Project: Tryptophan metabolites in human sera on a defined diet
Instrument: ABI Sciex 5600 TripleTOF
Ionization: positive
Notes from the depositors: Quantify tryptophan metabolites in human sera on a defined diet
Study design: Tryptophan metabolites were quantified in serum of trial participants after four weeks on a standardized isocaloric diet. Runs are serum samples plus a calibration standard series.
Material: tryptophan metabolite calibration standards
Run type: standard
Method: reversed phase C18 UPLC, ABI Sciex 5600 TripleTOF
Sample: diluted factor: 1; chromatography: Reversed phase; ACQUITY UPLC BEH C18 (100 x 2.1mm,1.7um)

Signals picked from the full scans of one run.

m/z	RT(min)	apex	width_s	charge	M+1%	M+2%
429.297	17.10	2.0e3	21	1	27	13
332.158	17.10	5.9e2	21	1	33	53
412.014	17.10	5.3e2	18	-	-	-
385.359	17.10	4.0e2	18	-	-	-
357.194	17.10	3.8e2	30	-	-	-
355.328	17.10	3.3e2	14	-	-	-
313.185	17.10	3.3e2	28	-	-	-
205.109	17.10	2.9e2	37	-	-	-
315.216	17.10	2.5e2	23	-	-	-
167.052	17.14	1.1e3	23	1	10	-
265.285	17.14	3.3e2	11	-	-	-
481.317	17.14	3.1e2	21	-	-	-
241.282	17.14	2.6e2	30	-	-	-
413.320	17.17	8.3e4	16	1	32	5
391.335	17.17	4.0e4	16	1	27	6
279.194	17.17	5.1e3	18	1	18	3
149.039	17.17	4.2e3	21	1	10	-
261.180	17.17	3.8e3	18	1	18	5
436.400	17.17	3.7e3	18	1	26	-
113.143	17.17	1.9e3	18	-	-	-
351.296	17.17	1.1e3	9	1	23	-
358.181	17.17	3.2e2	32	-	-	-
390.095	17.17	3.0e2	18	-	-	-
275.197	17.25	2.5e2	23	-	-	-
283.299	17.33	3.7e2	28	-	-	-
427.302	17.48	5.2e2	11	-	-	-
270.312	17.52	1.1e3	14	-	-	-
292.297	17.56	2.9e2	9	-	-	-
143.973	17.75	3.2e2	11	-	-	-
53.016	17.79	3.0e3	18	-	-	-
60.048	17.79	2.9e3	377	-	-	-
122.108	17.79	2.7e3	39	1	15	-
108.091	17.79	1.0e3	23	-	-	-
313.313	17.79	7.1e2	11	1	17	-
69.999	17.79	3.5e2	16	-	-	-
313.183	17.79	2.7e2	39	-	-	-
393.262	17.86	2.6e2	39	-	-	-
195.124	17.94	4.7e2	23	-	-	-
228.222	17.94	4.2e2	30	-	-	-
349.228	17.94	2.5e2	37	-	-	-
250.208	17.98	9.0e2	12	-	-	-
335.168	17.98	8.8e2	21	1	24	-
217.130	17.98	8.6e2	21	1	17	-
124.976	17.98	7.8e2	23	1	13	56
186.079	17.98	7.7e2	32	-	-	-
261.170	17.98	7.6e2	28	-	-	-
305.195	17.98	7.4e2	28	-	-	-
441.355	17.98	7.4e2	14	1	36	-
173.097	17.98	6.3e2	23	-	-	-
427.301	17.98	5.3e2	12	-	-	-
150.143	17.98	4.8e2	39	-	-	-
457.412	17.98	4.8e2	7	-	-	-
136.126	17.98	4.3e2	34	-	-	-
219.199	17.98	3.9e2	18	-	-	-
167.088	17.98	3.9e2	23	-	-	-
236.196	17.98	3.7e2	32	-	-	-
100.965	17.98	3.7e2	21	-	-	-
489.427	17.98	3.5e2	14	-	-	-
239.117	17.98	3.3e2	9	-	-	-
371.363	17.98	2.7e2	23	-	-	-
301.177	17.98	2.7e2	46	-	-	-
496.489	17.98	2.5e2	14	-	-	-
228.225	18.02	3.3e2	14	-	-	-
391.335	18.44	2.6e3	9	1	33	-
414.325	18.44	2.4e3	9	-	-	-
335.169	18.44	1.1e3	9	1	31	-
250.208	18.44	9.8e2	9	1	25	-
217.130	18.44	9.7e2	9	-	-	-
149.039	18.44	9.6e2	9	1	12	-
186.078	18.44	9.2e2	9	-	-	-
305.194	18.44	8.7e2	9	-	-	-
441.355	18.44	8.2e2	23	-	-	-
279.193	18.44	5.6e2	9	-	-	-
349.230	18.44	4.6e2	11	-	-	-
419.368	18.44	4.6e2	9	-	-	-
436.399	18.44	4.5e2	9	-	-	-
261.179	18.44	4.3e2	14	-	-	-
205.110	18.44	3.7e2	32	-	-	-
429.296	18.44	3.7e2	32	-	-	-
393.348	18.44	3.6e2	28	-	-	-
489.427	18.44	3.1e2	11	-	-	-
300.182	18.44	3.1e2	21	-	-	-
315.214	18.44	3.0e2	9	-	-	-
357.193	18.44	2.8e2	9	-	-	-
113.143	18.44	2.7e2	9	-	-	-
338.385	18.44	2.7e2	9	-	-	-
255.228	18.44	2.6e2	39	-	-	-
273.199	18.44	2.6e2	25	-	-	-
235.197	18.44	2.6e2	21	-	-	-
392.339	18.59	5.5e2	9	-	-	-
414.325	18.63	1.6e3	9	1	23	-
335.168	18.63	7.8e2	23	-	-	-
305.195	18.63	6.3e2	7	-	-	-
279.193	18.63	4.6e2	11	-	-	-
436.399	18.63	3.1e2	23	-	-	-
236.195	18.63	2.9e2	37	-	-	-
419.371	18.63	2.7e2	18	-	-	-
392.340	18.78	5.7e2	14	-	-	-
144.011	19.28	3.8e2	23	-	-	-
125.998	19.28	3.3e2	21	-	-	-
84.966	19.32	1.4e3	25	-	-	-
61.011	19.32	4.6e2	23	-	-	-
161.030	19.32	4.1e2	14	-	-	-
55.012	19.32	3.7e2	28	-	-	-
219.201	19.36	4.6e2	16	-	-	-
108.971	19.36	3.3e2	11	-	-	-
279.128	19.36	2.5e2	18	-	-	-
126.976	19.40	7.9e2	16	-	-	-
69.050	19.40	3.5e2	23	-	-	-
239.117	19.51	3.0e2	32	-	-	-
104.018	19.55	7.4e2	37	-	-	-
126.981	19.55	7.4e2	16	-	-	-
122.976	19.55	6.2e2	41	-	-	-
132.016	19.55	3.8e2	18	-	-	-
68.998	19.55	3.2e2	39	-	-	-
131.942	19.59	4.6e2	9	-	-	-
465.505	19.59	2.7e2	16	-	-	-
102.022	19.78	9.1e2	25	-	-	-
158.019	19.78	7.5e2	23	-	-	-
138.001	19.78	3.4e2	30	-	-	-
